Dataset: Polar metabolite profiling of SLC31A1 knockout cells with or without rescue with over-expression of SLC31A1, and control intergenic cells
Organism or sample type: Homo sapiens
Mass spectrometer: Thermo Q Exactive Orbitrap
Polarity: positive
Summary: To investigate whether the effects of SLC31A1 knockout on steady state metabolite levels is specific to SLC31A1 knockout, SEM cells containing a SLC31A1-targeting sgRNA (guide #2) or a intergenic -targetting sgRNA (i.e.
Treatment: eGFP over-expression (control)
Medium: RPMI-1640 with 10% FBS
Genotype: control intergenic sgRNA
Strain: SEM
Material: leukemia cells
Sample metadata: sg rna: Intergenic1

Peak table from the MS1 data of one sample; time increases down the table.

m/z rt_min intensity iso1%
574.805 18.26 3.1e5 -
362.824 18.26 2.8e5 -
352.846 18.26 2.7e5 -
160.894 18.26 2.6e5 -
594.724 18.26 2.6e5 -
552.733 18.26 2.0e5 -
156.042 18.26 2.0e5 -
196.938 18.26 1.8e5 -
572.743 18.26 1.7e5 -
618.705 18.26 1.6e5 -
366.822 18.28 1.3e6 -
444.770 18.28 1.3e6 -
80.954 18.28 6.8e5 -
244.883 18.28 4.8e5 -
160.908 18.28 4.8e5 -
344.840 18.28 4.8e5 -
512.805 18.28 4.5e5 -
446.768 18.28 4.2e5 -
160.894 18.28 4.1e5 -
428.821 18.28 3.3e5 -
164.897 18.28 3.2e5 -
528.715 18.28 2.8e5 -
632.681 18.28 2.8e5 -
368.820 18.28 2.6e5 -
550.760 18.28 2.6e5 -
566.709 18.28 2.4e5 -
566.734 18.28 2.2e5 -
612.761 18.28 2.2e5 -
694.680 18.28 1.9e5 -
590.779 18.28 1.8e5 -
672.698 18.28 1.6e5 -
634.743 18.28 1.5e5 -
490.758 18.28 1.5e5 -
338.806 18.31 2.5e6 -
87.092 18.31 2.1e6 6
404.778 18.31 1.7e6 -
382.796 18.31 1.0e6 -
340.804 18.31 7.1e5 -
466.778 18.31 6.3e5 -
526.716 18.31 5.8e5 -
460.744 18.31 5.4e5 -
406.775 18.31 4.9e5 -
488.760 18.31 4.6e5 -
528.779 18.31 3.1e5 -
444.795 18.31 3.1e5 -
504.734 18.31 2.8e5 -
384.794 18.31 2.7e5 -
79.990 18.31 2.6e5 -
610.698 18.31 2.0e5 -
650.717 18.31 1.6e5 -
648.654 18.31 1.5e5 -
96.928 18.34 2.0e6 -
218.866 18.34 7.5e5 -
260.857 18.34 6.5e5 -
542.690 18.34 3.4e5 -
482.752 18.34 3.2e5 -
160.907 18.34 3.0e5 -
422.750 18.34 3.0e5 -
252.048 18.34 2.3e5 -
462.742 18.34 2.0e5 -
460.770 18.34 2.0e5 -
606.753 18.34 1.7e5 -
520.708 18.34 1.7e5 -
156.945 18.34 1.6e5 -
420.752 18.36 7.0e5 -
232.842 18.36 6.4e5 -
360.814 18.36 3.7e5 -
356.778 18.36 3.1e5 -
436.726 18.36 2.5e5 -
138.919 18.36 2.4e5 -
160.896 18.36 2.4e5 -
354.780 18.39 9.0e5 -
314.787 18.39 8.5e5 -
398.770 18.39 4.0e5 -
276.831 18.39 3.6e5 -
180.871 18.39 3.5e5 -
476.718 18.39 2.3e5 -
234.840 18.39 2.0e5 -
376.788 18.39 1.9e5 -
176.867 18.39 1.6e5 -
370.754 18.39 1.6e5 -
316.785 18.42 2.9e5 -
558.664 18.42 1.5e5 -
172.919 18.42 1.5e5 -
400.768 18.42 1.5e5 -
232.040 18.45 1.7e5 -
277.095 18.50 2.7e5 20
210.089 18.53 5.5e5 -
266.151 18.72 2.3e5 16
494.768 18.72 1.7e5 -
112.112 18.77 1.1e6 -
234.918 18.77 9.5e5 -
274.910 18.77 7.9e5 -
290.884 18.77 7.4e5 -
356.856 18.77 3.4e5 -
396.849 18.77 3.3e5 -
372.830 18.77 2.8e5 -
412.822 18.77 2.5e5 -
112.112 18.94 8.4e5 -
340.882 18.94 3.4e5 -
380.874 18.94 1.8e5 -
343.145 19.32 3.7e5 30
